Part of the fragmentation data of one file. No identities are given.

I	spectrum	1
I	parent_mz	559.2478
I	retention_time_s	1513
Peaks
131.0857   16;
168.0596   18;
188.1563   10;
224.1421   18;
233.0932   22;
249.1098   14;
252.1040   15;
274.1115   11;
307.1861   11;
322.1432   19;
323.1420   12;
324.1520   26;
335.1707   9;
356.2173   13;
363.1633   47;
368.1338   13;
373.1293   9;
377.1834   16;
446.1512   16;
448.2469   31;
485.2121   10;
499.1418   8;
501.1908   45;
513.1622   35;
514.1702   12;
515.1899   15;
516.0271   25;
516.1897   13;
519.5203   7;
523.1403   10;
529.2050   86;
530.2010   100;
530.8528   15;
543.2095   28;
547.2753   22;
559.2459   98
$$$$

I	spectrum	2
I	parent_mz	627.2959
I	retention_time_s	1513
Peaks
625.2953   15;
627.2946   100
$$$$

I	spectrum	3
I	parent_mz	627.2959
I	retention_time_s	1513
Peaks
108.0815   24;
111.0793   16;
112.1083   13;
121.0622   31;
124.1138   26;
134.1000   20;
139.0693   14;
140.0780   17;
144.0727   17;
154.0692   27;
159.1158   13;
164.0703   17;
220.1013   13;
222.0900   13;
222.1277   33;
223.1208   14;
234.1312   12;
248.1031   17;
276.0992   12;
288.0742   14;
294.1676   18;
295.1427   13;
297.1234   56;
298.1490   16;
331.1730   13;
332.1559   23;
343.1904   19;
347.1324   21;
347.1740   19;
356.1609   12;
379.1516   19;
411.1827   100;
412.2017   23;
415.1749   31;
463.1306   12;
589.1693   12
$$$$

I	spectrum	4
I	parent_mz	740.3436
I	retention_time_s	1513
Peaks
740.3438   100
$$$$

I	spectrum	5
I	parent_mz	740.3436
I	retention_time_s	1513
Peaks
102.1268   7;
132.0803   4;
144.0755   3;
164.1064   4;
183.0941   5;
208.1066   6;
211.1028   6;
217.1587   9;
256.1310   6;
308.2269   11;
308.2843   3;
347.1682   7;
377.1548   4;
379.1332   6;
412.1729   10;
423.1260   4;
425.1906   5;
437.7250   6;
440.2159   8;
441.2020   3;
442.7317   11;
463.1770   4;
497.2183   5;
552.2464   3;
589.1963   8;
604.2595   4;
622.2660   4;
652.2769   4;
654.2928   5;
678.7691   4;
693.3250   4;
699.8951   6;
710.3296   6;
711.3425   4;
723.2941   5;
740.3434   100
$$$$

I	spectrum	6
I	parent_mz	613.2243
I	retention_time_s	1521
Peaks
613.2237   100
$$$$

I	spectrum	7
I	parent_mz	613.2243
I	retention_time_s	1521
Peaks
102.1229   17;
110.1027   17;
196.0968   16;
209.1209   18;
222.1250   14;
227.1069   18;
262.1107   22;
264.1695   29;
281.0602   19;
283.1132   34;
331.1378   21;
364.2097   22;
385.1452   19;
419.2077   17;
422.2513   18;
434.1837   39;
440.1758   27;
458.6951   30;
483.1550   24;
495.2136   18;
497.1429   22;
523.1568   49;
524.2020   19;
537.1829   22;
538.1713   35;
542.1944   16;
557.1869   17;
557.2366   14;
567.2158   54;
568.2208   28;
583.1702   21;
584.1799   20;
585.2037   31;
597.1882   18;
599.2014   15;
613.2175   100
$$$$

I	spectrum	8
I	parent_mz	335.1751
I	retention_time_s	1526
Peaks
335.1746   100
$$$$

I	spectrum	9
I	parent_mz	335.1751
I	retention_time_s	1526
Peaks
107.0749   16;
120.0764   16;
122.0922   23;
132.0785   4;
136.1109   6;
144.0784   17;
160.0742   14;
172.0863   10;
183.0947   4;
184.1121   32;
195.0912   6;
199.0869   14;
207.1042   6;
209.1175   13;
209.1470   4;
210.0854   14;
211.1248   5;
223.1230   8;
224.1096   15;
226.0799   5;
230.0740   9;
238.1361   14;
247.1234   5;
248.1305   12;
250.1108   8;
251.1596   4;
265.1602   7;
276.1195   6;
279.0756   11;
279.1340   27;
279.3136   5;
280.1006   19;
293.1606   8;
305.1648   12;
306.1329   4;
335.1707   100
$$$$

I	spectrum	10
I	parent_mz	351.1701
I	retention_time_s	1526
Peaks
351.1698   100
$$$$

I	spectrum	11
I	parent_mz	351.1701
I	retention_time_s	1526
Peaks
110.0952   3;
122.0952   2;
136.1101   20;
137.1152   3;
144.0794   21;
145.0833   4;
158.0952   5;
160.0737   3;
170.0941   5;
182.0925   3;
196.1096   4;
199.0839   6;
208.1119   2;
210.0930   4;
211.1241   3;
222.1247   3;
236.1346   2;
237.1366   3;
238.1423   3;
239.1528   3;
265.1650   4;
279.1803   8;
307.1802   39;
308.1826   8;
333.1577   2;
335.1741   100;
336.1765   25
$$$$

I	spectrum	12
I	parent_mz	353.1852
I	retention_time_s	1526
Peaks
353.1849   100
$$$$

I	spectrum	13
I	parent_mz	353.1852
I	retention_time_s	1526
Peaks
119.0807   2;
123.0996   2;
136.1104   13;
137.1107   3;
144.0804   28;
145.0827   2;
148.0745   5;
160.0723   5;
170.0933   2;
184.0727   4;
184.1097   2;
186.0159   3;
195.0977   4;
196.1065   2;
199.0867   5;
208.1156   4;
210.0952   7;
237.1394   4;
239.1484   5;
249.1105   3;
262.1640   2;
264.1397   5;
265.1696   3;
267.1780   3;
279.1804   3;
280.1508   7;
291.1483   4;
307.1805   45;
308.1838   17;
309.1784   2;
318.1551   3;
320.1497   2;
335.1746   100;
336.1809   25;
337.1719   3;
353.1863   14
$$$$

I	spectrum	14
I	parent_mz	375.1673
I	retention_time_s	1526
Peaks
375.1673   100
$$$$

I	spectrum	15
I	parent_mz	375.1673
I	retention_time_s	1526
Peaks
109.0244   17;
134.0988   34;
144.0742   53;
158.0949   16;
170.1012   11;
171.1029   13;
184.1043   46;
184.1614   8;
196.1043   100;
217.0850   46;
220.0944   29;
228.0992   34;
261.1375   28;
265.1278   40;
271.0736   32;
271.1157   16;
273.1393   18;
291.1667   26;
302.1796   9;
357.1573   28;
357.2241   54;
358.3690   19
$$$$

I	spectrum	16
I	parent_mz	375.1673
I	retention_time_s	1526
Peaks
174.0538   23;
245.1021   7;
263.1085   22;
265.1317   23;
287.1172   13;
293.1273   15;
309.0855   20;
317.1086   13;
319.1414   28;
347.0079   11;
357.1425   45;
357.1923   19;
359.1486   12;
375.1620   100
$$$$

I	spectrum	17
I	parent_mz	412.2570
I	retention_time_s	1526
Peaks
412.2574   100
$$$$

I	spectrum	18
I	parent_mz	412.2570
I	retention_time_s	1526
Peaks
115.0555   19;
136.1040   11;
158.0931   26;
169.0766   12;
222.1231   30;
241.0638   48;
248.1505   10;
250.1497   30;
266.1641   17;
279.1435   91;
281.1290   11;
297.1298   53;
304.9005   9;
307.1767   80;
308.1344   42;
308.1769   54;
309.1961   21;
322.1272   18;
335.1737   100;
336.1816   33;
339.1922   11;
353.1782   86;
365.1241   41;
373.1292   34;
381.1982   11;
383.1478   9;
385.1458   42;
399.1568   13
$$$$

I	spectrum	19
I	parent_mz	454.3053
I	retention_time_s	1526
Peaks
454.3055   100
$$$$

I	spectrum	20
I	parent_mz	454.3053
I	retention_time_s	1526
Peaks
102.1276   100;
103.1317   11;
158.0956   2;
194.0786   2;
360.1546   3;
427.1280   3
$$$$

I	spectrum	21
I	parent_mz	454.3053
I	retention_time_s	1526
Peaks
102.1277   100;
121.0656   4;
121.0961   4;
167.0568   8;
171.0676   5;
211.1139   5;
218.0966   11;
235.1023   3;
263.1368   8;
266.1075   17;
270.7915   3;
271.1501   3;
283.1357   10;
305.1244   15;
317.1031   5;
323.1603   5;
379.1826   3;
380.1606   5;
395.9367   5;
403.1974   8;
403.2745   3
$$$$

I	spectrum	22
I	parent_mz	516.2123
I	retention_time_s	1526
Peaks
516.2114   100
$$$$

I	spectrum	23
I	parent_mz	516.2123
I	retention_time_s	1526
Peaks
108.0420   76;
109.0507   31;
126.0513   23;
144.0806   62;
148.0381   31;
161.0367   40;
162.0526   77;
170.0509   67;
191.0682   25;
192.0813   50;
202.0799   59;
228.1015   69;
229.1078   25;
230.2801   27;
236.1130   38;
240.1013   28;
246.0954   60;
269.1100   32;
277.1414   29;
278.7824   24;
285.1219   32;
299.8629   31;
303.1120   25;
309.1563   46;
319.1393   43;
324.1317   39;
358.7692   23;
361.1338   29;
400.1343   90;
411.1186   53;
424.1606   74;
452.1584   30;
453.1473   65;
456.1949   39;
484.1903   100;
487.1970   31
$$$$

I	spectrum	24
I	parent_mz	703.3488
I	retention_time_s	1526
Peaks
701.3560   17;
703.3478   100
$$$$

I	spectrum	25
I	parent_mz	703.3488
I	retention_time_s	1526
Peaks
136.1115   8;
144.0805   13;
158.0995   3;
265.1638   3;
279.1761   2;
307.1782   44;
308.1851   8;
333.1552   4;
335.1730   100;
336.1786   19;
337.1816   3;
353.1859   39;
354.1857   7
$$$$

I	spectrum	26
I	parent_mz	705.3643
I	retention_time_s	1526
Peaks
705.3642   100
$$$$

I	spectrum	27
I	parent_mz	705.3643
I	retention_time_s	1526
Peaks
109.1025   6;
110.0948   4;
134.0933   5;
136.1148   12;
144.0801   16;
182.0881   2;
185.0971   2;
199.0745   3;
237.1222   2;
238.1364   4;
239.1487   15;
250.1522   6;
265.1786   5;
307.1793   38;
307.3130   3;
308.1829   12;
309.2347   3;
335.1725   100;
336.1781   43;
336.7112   3;
337.1882   17;
353.1817   49;
355.2180   2;
357.1469   4;
411.7637   3;
628.3647   3
$$$$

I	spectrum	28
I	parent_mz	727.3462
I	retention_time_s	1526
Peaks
102.1283   22;
271.2624   3;
351.1698   3;
353.1849   100;
353.3510   5;
354.1892   23;
355.1907   3;
375.1673   16;
376.1703   4;
454.3055   11;
455.3080   3;
705.3642   13;
706.3673   6;
727.3461   10
$$$$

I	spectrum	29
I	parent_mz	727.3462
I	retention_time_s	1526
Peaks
107.0808   5;
128.0470   6;
197.1026   2;
240.0950   2;
243.0864   3;
259.2355   4;
313.1327   5;
313.1740   2;
334.1757   2;
357.1581   18;
358.1547   7;
359.1637   2;
367.1680   10;
375.1659   100;
375.9155   4;
376.1685   12;
376.9801   2;
377.1619   2;
379.1624   3;
383.1892   3;
408.1960   6;
440.2472   4;
455.2424   3;
469.1689   4;
485.2467   2;
575.2805   2;
596.2787   2;
613.2816   3;
687.2939   2;
697.3640   6;
710.3743   8;
711.3751   6;
712.3656   4
$$$$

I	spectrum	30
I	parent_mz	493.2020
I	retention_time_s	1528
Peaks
493.2011   100
$$$$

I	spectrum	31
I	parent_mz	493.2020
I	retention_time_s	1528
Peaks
102.1291   6;
109.0862   12;
158.1004   12;
167.0561   16;
168.0597   7;
170.9084   6;
180.0885   5;
186.0896   13;
195.8025   5;
238.0782   4;
257.1018   6;
267.0922   15;
268.0969   7;
269.1183   12;
270.1068   13;
281.8623   4;
286.1171   5;
318.1101   12;
325.1390   4;
325.2235   5;
325.2559   5;
373.1194   9;
435.1999   6;
436.1700   16;
438.1668   6;
439.2903   4;
449.1138   4;
450.1578   8;
451.2284   5;
463.1487   100;
464.0503   4;
464.1530   35;
465.1603   16;
467.1562   4;
468.2034   5;
493.1956   75
$$$$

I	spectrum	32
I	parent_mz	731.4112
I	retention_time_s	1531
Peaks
731.4131   100
$$$$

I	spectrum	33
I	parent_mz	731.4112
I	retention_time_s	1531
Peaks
119.0817   11;
156.9540   8;
171.0813   9;
172.1084   15;
182.0945   10;
211.0878   16;
241.2347   8;
248.1419   18;
249.0918   9;
278.0954   14;
293.1568   8;
295.1336   15;
305.2011   17;
307.1702   16;
333.1998   15;
337.1950   8;
338.1688   13;
365.1960   9;
375.1531   10;
379.1995   100;
380.2019   33;
449.2770   9;
572.2578   8;
610.2261   9;
666.2972   10;
679.3798   9;
681.3831   17;
682.4132   8;
683.3721   8;
686.9239   10;
697.3714   12;
698.3892   10;
699.3672   17;
700.3817   14;
729.4209   11;
731.4136   71
$$$$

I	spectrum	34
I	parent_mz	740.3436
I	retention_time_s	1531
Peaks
740.3438   100
$$$$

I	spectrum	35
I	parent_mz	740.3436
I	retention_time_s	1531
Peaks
110.1038   7;
130.0557   4;
170.0989   4;
185.0948   4;
235.1012   5;
235.2909   5;
251.0782   11;
251.1514   5;
262.1367   9;
273.0993   5;
299.1108   6;
323.1698   8;
335.1635   8;
337.1586   10;
347.1770   4;
357.1494   14;
383.1629   4;
419.1677   5;
461.2203   6;
497.2146   4;
501.9532   7;
511.2290   10;
536.2167   4;
538.2845   6;
538.5604   4;
550.2220   4;
566.2593   6;
587.2374   8;
593.2781   7;
595.2757   4;
617.2889   6;
625.2596   6;
626.2923   4;
692.2911   10;
708.3173   7;
740.3418   100
$$$$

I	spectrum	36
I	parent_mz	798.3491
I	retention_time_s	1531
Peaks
798.3494   100
$$$$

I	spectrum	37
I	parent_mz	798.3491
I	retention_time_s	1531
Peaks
114.0551   6;
141.0663   3;
145.0763   3;
147.1168   3;
157.0922   3;
166.0704   3;
169.0875   6;
208.0730   4;
231.8262   3;
233.1163   3;
270.1201   14;
283.0478   3;
305.1176   5;
319.2047   9;
332.1205   4;
351.2116   6;
434.1722   3;
497.2154   3;
529.2374   10;
554.1722   5;
564.1912   4;
565.2320   9;
597.2450   3;
609.2428   3;
652.2604   3;
667.2394   3;
668.2666   3;
679.2506   7;
685.2976   7;
700.0225   7;
731.2816   3;
738.2882   4;
741.3282   4;
766.2820   4;
769.2620   3;
798.3528   100
$$$$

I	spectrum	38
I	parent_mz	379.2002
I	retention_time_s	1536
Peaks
379.2000   100
$$$$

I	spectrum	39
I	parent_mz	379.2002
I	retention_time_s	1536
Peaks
126.0630   3;
132.0744   6;
137.0993   3;
144.0802   6;
146.0544   8;
162.0845   4;
170.1055   2;
181.0859   3;
184.0725   4;
188.1037   2;
196.1117   3;
206.0474   4;
210.0763   2;
211.1229   3;
213.1292   3;
233.0978   6;
236.1367   4;
247.1159   4;
248.1488   3;
250.1028   5;
265.1306   13;
266.1432   3;
268.1004   2;
275.1158   6;
282.1421   7;
288.0746   3;
292.1545   6;
294.1341   10;
296.1437   3;
303.1150   6;
320.1838   2;
347.1674   4;
350.1851   8;
351.1762   15;
353.3533   2;
379.1989   100
$$$$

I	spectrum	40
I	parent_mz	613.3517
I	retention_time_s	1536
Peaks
613.3516   100
$$$$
